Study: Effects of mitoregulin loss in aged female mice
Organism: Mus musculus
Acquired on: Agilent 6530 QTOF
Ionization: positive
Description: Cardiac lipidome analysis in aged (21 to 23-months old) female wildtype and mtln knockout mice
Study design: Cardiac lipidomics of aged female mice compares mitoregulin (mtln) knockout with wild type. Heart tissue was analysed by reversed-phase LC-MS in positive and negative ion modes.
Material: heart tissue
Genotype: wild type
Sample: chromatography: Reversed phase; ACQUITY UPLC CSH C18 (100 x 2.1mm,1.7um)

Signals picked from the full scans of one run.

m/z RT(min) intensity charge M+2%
132.076 0.74 7.4e5 - -
243.183 0.74 5.6e5 2 -
221.169 0.74 1.3e5 2 -
263.146 0.74 6.2e4 1 -
265.196 0.74 5.8e4 2 -
485.359 0.75 6.1e5 1 5
441.332 0.75 6.5e4 1 5
315.205 0.75 6.3e4 2 -
529.384 0.75 4.0e4 1 10
384.773 0.76 6.6e5 2 -
162.112 0.76 4.4e5 1 1
204.122 0.76 1.8e5 1 -
229.154 0.76 1.7e5 1 2
768.538 0.76 1.5e5 1 11
362.760 0.76 1.4e5 2 -
346.222 0.76 1.3e5 1 -
406.786 0.76 6.6e4 2 -
256.851 0.76 5.0e4 1 -
302.196 0.76 3.1e4 1 4
202.180 0.77 8.7e5 1 -
104.107 0.77 1.4e5 1 -
629.401 0.77 1.1e5 1 11
160.132 0.77 7.5e4 1 -
246.205 0.77 4.8e4 1 -
170.032 0.79 4.0e4 1 8
322.213 0.79 2.8e4 2 -
316.213 0.80 1.0e6 1 2
123.055 0.80 1.1e5 1 -
272.186 0.80 5.3e4 1 -
360.238 0.80 4.6e4 1 -
248.222 0.81 3.8e5 1 -
456.794 0.81 8.8e4 2 -
643.416 0.81 3.6e4 1 11
912.579 0.81 3.1e4 1 17
599.392 0.82 7.6e5 1 7
300.200 0.82 2.8e5 2 -
555.365 0.82 5.4e4 1 13
278.186 0.82 4.3e4 2 -
637.347 0.82 2.9e4 1 14
221.111 0.83 1.7e6 1 5
348.211 0.83 1.7e5 1 9
460.254 0.83 1.0e5 1 -
504.348 0.83 5.3e4 2 -
238.100 0.85 1.5e6 1 33
526.363 0.85 2.5e5 2 -
133.076 0.86 1.1e5 1 -
351.244 0.87 8.9e4 3 -
358.258 0.87 4.5e4 1 -
463.802 0.87 3.7e4 2 -
882.570 0.88 2.4e5 1 13
224.085 0.88 9.9e4 1 33
743.433 0.88 6.8e4 1 11
372.221 0.88 3.5e4 2 -
165.048 0.88 3.1e4 1 -
441.790 0.89 5.4e5 2 -
419.776 0.91 6.5e4 2 -
598.382 0.91 5.0e4 2 -
294.862 0.91 3.1e4 3 -
430.244 0.92 4.2e5 1 4
257.184 0.92 3.0e4 - -
513.354 0.93 7.7e4 - -
179.063 0.94 4.0e4 1 10
244.191 0.94 3.4e4 1 -
399.266 0.94 3.1e4 - -
641.437 0.96 3.4e4 1 -
513.810 1.01 6.9e4 1 -
655.400 1.01 4.0e4 2 -
205.079 1.02 8.1e5 1 5
713.424 1.02 3.3e5 1 9
357.215 1.02 9.4e4 2 -
583.379 1.05 4.5e5 2 -
389.255 1.05 1.3e5 3 -
228.195 1.05 6.4e4 - -
1165.748 1.05 5.5e4 1 26
561.365 1.05 4.8e4 2 -
234.178 1.05 3.2e4 2 -
505.325 1.07 6.7e4 1 5
252.166 1.07 4.1e4 2 -
698.391 1.07 2.7e4 1 15
504.329 1.08 6.6e4 - -
398.771 1.08 3.8e4 - -
445.638 1.12 6.3e4 3 -
299.121 1.13 5.8e4 1 7
667.952 1.14 5.1e4 2 -
462.813 1.14 3.3e4 2 -
453.169 1.17 2.2e5 1 10
472.291 1.17 4.1e4 - -
514.320 1.18 5.6e4 1 -
638.290 1.18 3.4e4 1 40
652.303 1.19 6.9e4 1 37
619.284 1.20 3.6e4 1 14
867.374 1.21 2.9e5 1 21
119.086 1.23 1.3e5 1 -
432.240 1.24 6.3e6 1 5
415.213 1.24 5.6e6 1 5
846.446 1.24 1.8e6 1 17
502.318 1.24 7.0e5 1 -
516.333 1.24 3.2e5 1 6
281.138 1.24 8.1e4 1 -
397.202 1.24 5.0e4 1 -
